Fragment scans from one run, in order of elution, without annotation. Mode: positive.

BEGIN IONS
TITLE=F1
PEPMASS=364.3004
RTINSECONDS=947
363.2048 1
363.2884 18
364.1184 1
364.2151 4
364.2650 2
364.3003 100
364.3571 1
364.3677 1
END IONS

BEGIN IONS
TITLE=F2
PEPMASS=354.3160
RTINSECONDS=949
97.1051 7
103.0734 14
123.1274 8
144.1119 11
185.1030 21
196.1070 6
199.1201 11
201.2313 8
213.2709 27
227.2596 12
230.2917 21
241.1002 25
267.0323 14
283.3387 7
284.2458 17
288.2682 6
295.1273 9
298.3109 16
320.3005 8
326.3143 10
336.3649 100
340.3480 6
END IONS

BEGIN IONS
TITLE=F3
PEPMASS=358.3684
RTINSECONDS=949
357.2460 3
357.3584 38
358.1700 1
358.2179 1
358.2545 16
358.3381 1
358.3685 100
END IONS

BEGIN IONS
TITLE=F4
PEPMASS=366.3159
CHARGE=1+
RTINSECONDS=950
284.2956 6
366.3164 100
END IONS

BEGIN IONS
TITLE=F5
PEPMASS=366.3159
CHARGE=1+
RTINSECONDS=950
197.0333 4
198.1771 2
210.2371 2
211.2334 4
213.1713 4
239.1863 4
241.2111 4
269.1580 3
282.3113 3
283.2707 11
284.3205 100
297.3492 4
309.3103 6
310.2762 6
324.3822 3
348.3576 11
349.2904 3
END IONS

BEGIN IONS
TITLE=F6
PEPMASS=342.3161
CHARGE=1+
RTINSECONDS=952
341.1180 1
341.2151 2
341.3046 31
341.3564 2
342.1290 1
342.1927 1
342.2228 14
342.3156 100
342.3902 1
END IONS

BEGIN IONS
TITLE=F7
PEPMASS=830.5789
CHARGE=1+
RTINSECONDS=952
184.0492 11
420.3322 8
570.6612 25
645.5636 7
661.7651 8
666.3749 7
674.6099 7
717.6438 8
743.4496 100
744.3079 11
758.2432 13
769.6741 6
770.5463 10
771.7661 21
772.6042 65
783.7792 11
784.6276 24
786.8688 12
811.6103 54
812.5880 95
813.6630 28
830.5836 59
END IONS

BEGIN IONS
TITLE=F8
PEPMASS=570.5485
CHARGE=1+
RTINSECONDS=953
121.1144 5
123.0642 6
135.1352 11
137.1185 4
149.1107 7
151.1523 3
153.1901 2
163.1013 3
172.2230 3
225.1694 43
254.2883 19
272.2996 100
328.2841 12
496.5233 12
514.5698 3
552.5391 3
END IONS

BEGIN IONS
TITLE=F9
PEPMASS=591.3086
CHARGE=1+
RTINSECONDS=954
322.3547 8
393.6591 100
415.3305 12
479.2623 15
527.4522 8
END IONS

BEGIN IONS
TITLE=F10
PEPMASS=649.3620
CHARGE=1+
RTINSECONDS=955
411.4280 4
451.4196 4
477.3173 5
481.5254 10
482.4768 6
497.3380 7
512.2222 5
521.5270 4
548.5758 4
551.5637 7
562.3051 11
588.7895 8
589.8024 8
591.2395 49
593.3830 4
597.6209 5
603.3943 6
612.8668 5
613.5266 6
630.3101 22
631.4520 100
632.5969 10
END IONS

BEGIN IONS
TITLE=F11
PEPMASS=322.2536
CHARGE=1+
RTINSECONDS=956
70.9120 9
149.1680 8
157.1992 47
191.2288 11
207.2400 14
209.1656 21
211.1149 24
216.2541 18
222.2726 23
223.2846 43
228.2162 12
236.1844 14
240.1412 73
248.2439 69
251.2144 60
254.2953 56
264.2758 26
279.3255 9
280.3449 45
290.2405 59
305.3565 100
313.0714 47
END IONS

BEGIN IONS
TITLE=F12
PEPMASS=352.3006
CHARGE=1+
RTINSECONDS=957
87.0272 7
142.1294 7
173.2141 31
194.1988 10
212.1155 25
219.0133 14
227.2317 10
228.0789 20
239.1895 10
240.2436 11
242.1828 8
244.1998 8
253.0740 10
254.2728 14
269.1956 19
281.2708 19
295.2846 20
310.1817 27
317.3078 10
334.4082 100
335.3596 44
345.2505 11
END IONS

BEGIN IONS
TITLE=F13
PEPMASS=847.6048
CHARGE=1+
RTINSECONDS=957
222.0938 23
283.1754 31
425.4187 18
461.3870 16
462.4910 24
647.5977 26
662.5688 30
740.8092 33
745.6354 21
746.5795 27
771.7241 14
783.8911 14
786.8843 21
789.0253 24
789.7064 37
790.7641 14
814.5251 14
825.2642 14
828.8165 59
829.8066 100
830.7521 48
836.8511 21
END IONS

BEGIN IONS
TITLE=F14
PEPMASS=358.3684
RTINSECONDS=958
357.2462 3
357.3584 38
358.2547 15
358.3684 100
END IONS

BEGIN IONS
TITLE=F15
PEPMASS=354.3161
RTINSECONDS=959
103.0498 26
143.0064 9
159.1801 15
160.1763 6
172.1733 7
173.2188 10
187.0980 15
199.8803 11
213.1808 33
241.0985 8
255.2715 31
271.2933 9
280.1847 8
284.3346 11
296.3353 24
297.1896 9
312.3213 70
319.3241 9
336.4010 100
337.3893 38
340.2840 17
348.1492 9
END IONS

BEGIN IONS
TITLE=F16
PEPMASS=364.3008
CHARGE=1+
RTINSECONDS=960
363.2058 1
363.2881 17
364.2159 4
364.2625 2
364.3001 100
364.3571 1
364.3688 1
END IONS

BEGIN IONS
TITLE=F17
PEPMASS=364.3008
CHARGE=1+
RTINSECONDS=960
209.1993 25
210.1967 24
211.2244 27
223.2773 25
224.2229 62
225.2800 10
239.3024 53
248.2555 14
254.3185 43
266.3234 49
267.3239 14
272.3265 26
279.3414 17
280.3331 79
282.0542 55
289.8082 14
294.2553 57
331.7393 12
336.2552 20
346.3344 100
350.4149 21
355.1924 12
END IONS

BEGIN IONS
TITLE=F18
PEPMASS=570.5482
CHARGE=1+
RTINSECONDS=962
121.1060 6
135.0951 8
137.1114 4
149.1462 7
151.1575 4
153.1220 5
158.2048 5
163.0858 6
207.1220 5
225.1516 51
272.2808 100
283.3363 3
328.3435 11
372.3089 5
403.3397 4
483.3000 5
496.5751 12
510.6086 4
512.5096 4
514.5609 6
552.4442 15
553.4915 6
END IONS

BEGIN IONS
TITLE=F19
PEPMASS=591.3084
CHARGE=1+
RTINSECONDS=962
210.1282 3
281.2142 5
322.2533 100
378.3158 3
393.3394 54
415.2206 5
479.1823 2
527.3453 2
531.3810 2
591.3121 3
END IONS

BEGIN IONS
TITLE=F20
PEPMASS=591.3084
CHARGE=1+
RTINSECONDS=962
322.2828 13
393.3281 100
415.2493 16
479.2172 21
527.3726 10
531.4062 5
573.4331 6
574.4225 5
END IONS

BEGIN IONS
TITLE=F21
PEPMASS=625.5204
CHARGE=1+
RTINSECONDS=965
91.0543 27
93.0699 28
95.0856 59
97.1013 17
105.0700 23
107.0856 19
109.1013 33
117.0700 22
119.0856 29
121.1013 16
123.1170 16
131.0858 32
133.1012 18
145.1016 19
147.1173 11
159.1171 16
201.1640 14
267.2676 10
339.2896 11
341.3054 100
395.3157 14
625.5156 79
END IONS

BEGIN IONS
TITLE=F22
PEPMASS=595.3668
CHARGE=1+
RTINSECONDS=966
215.1745 7
241.2747 8
360.3513 10
362.6859 24
395.4027 7
397.3336 13
419.4264 8
426.3009 11
427.4067 20
428.4485 47
429.3775 8
455.4518 8
470.6744 7
493.5164 7
496.7195 7
497.5152 7
507.8195 8
535.4946 9
537.6266 8
549.3165 17
576.5247 39
577.4973 100
END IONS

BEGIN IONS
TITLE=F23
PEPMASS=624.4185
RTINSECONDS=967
221.0553 5
237.1726 7
369.3634 6
453.5301 5
457.5193 17
508.5620 7
510.4949 5
525.8525 6
526.6077 5
537.3915 93
565.4407 12
566.4592 11
571.6586 10
577.6278 7
579.4211 11
581.4573 7
588.6808 12
591.8103 6
596.5985 5
605.5026 95
606.4712 100
607.6277 12
END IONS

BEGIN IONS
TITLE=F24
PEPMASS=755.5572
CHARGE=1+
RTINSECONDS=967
95.0855 4
184.0736 100
185.0771 13
225.2221 4
254.2866 3
272.2976 5
299.2591 5
346.3317 4
359.3291 4
514.4581 4
570.5482 56
638.4496 3
755.5651 7
END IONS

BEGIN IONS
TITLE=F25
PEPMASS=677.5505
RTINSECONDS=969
184.0735 100
185.0769 30
186.0781 15
390.3457 2
677.5575 3
END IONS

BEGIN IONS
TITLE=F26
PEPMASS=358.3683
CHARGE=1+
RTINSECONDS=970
340.3578 1
358.3686 100
END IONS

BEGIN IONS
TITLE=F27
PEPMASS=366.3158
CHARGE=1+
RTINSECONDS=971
284.2955 3
366.3162 100
END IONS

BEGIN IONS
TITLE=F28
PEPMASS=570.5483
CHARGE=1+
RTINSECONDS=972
121.0900 12
123.1276 10
125.1122 5
135.1197 25
137.1836 8
139.1571 3
144.1541 2
149.1925 12
151.1330 9
153.1096 4
157.0268 4
158.1733 6
172.2043 8
173.1609 3
191.2075 3
209.2137 4
225.1988 100
273.0660 3
328.3923 21
496.6615 19
514.5286 6
552.7672 4
END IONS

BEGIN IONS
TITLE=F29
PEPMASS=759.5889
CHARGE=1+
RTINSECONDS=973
184.0759 13
281.1449 10
433.3058 10
502.6896 14
572.5085 12
574.0989 15
574.7863 13
592.4877 17
618.3994 12
625.6412 10
641.3627 11
658.7333 14
672.5293 19
686.7000 10
699.5284 30
700.5820 15
701.4833 100
713.6364 16
717.5904 15
741.0584 61
741.7139 78
742.6476 13
END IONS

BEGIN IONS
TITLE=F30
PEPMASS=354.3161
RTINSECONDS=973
103.0496 23
160.0669 11
188.1972 13
199.1221 10
200.1631 10
213.0981 15
214.1381 10
228.1723 12
242.2106 18
244.2249 10
269.3117 26
270.2937 13
284.2184 16
293.2130 11
294.2424 13
298.2755 14
319.3700 11
326.3349 23
335.2194 13
336.3588 100
337.2735 24
344.8183 10
END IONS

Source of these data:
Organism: Homo sapiens
Acquired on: LTQ Orbitrap Velos
Preparation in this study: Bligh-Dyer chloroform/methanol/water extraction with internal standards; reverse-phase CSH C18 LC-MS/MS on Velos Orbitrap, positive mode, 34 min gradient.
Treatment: viral protein NSP5 C145A mutant plasmid
Material: cells
Strain: HEK293T
Time: 48 h
Project: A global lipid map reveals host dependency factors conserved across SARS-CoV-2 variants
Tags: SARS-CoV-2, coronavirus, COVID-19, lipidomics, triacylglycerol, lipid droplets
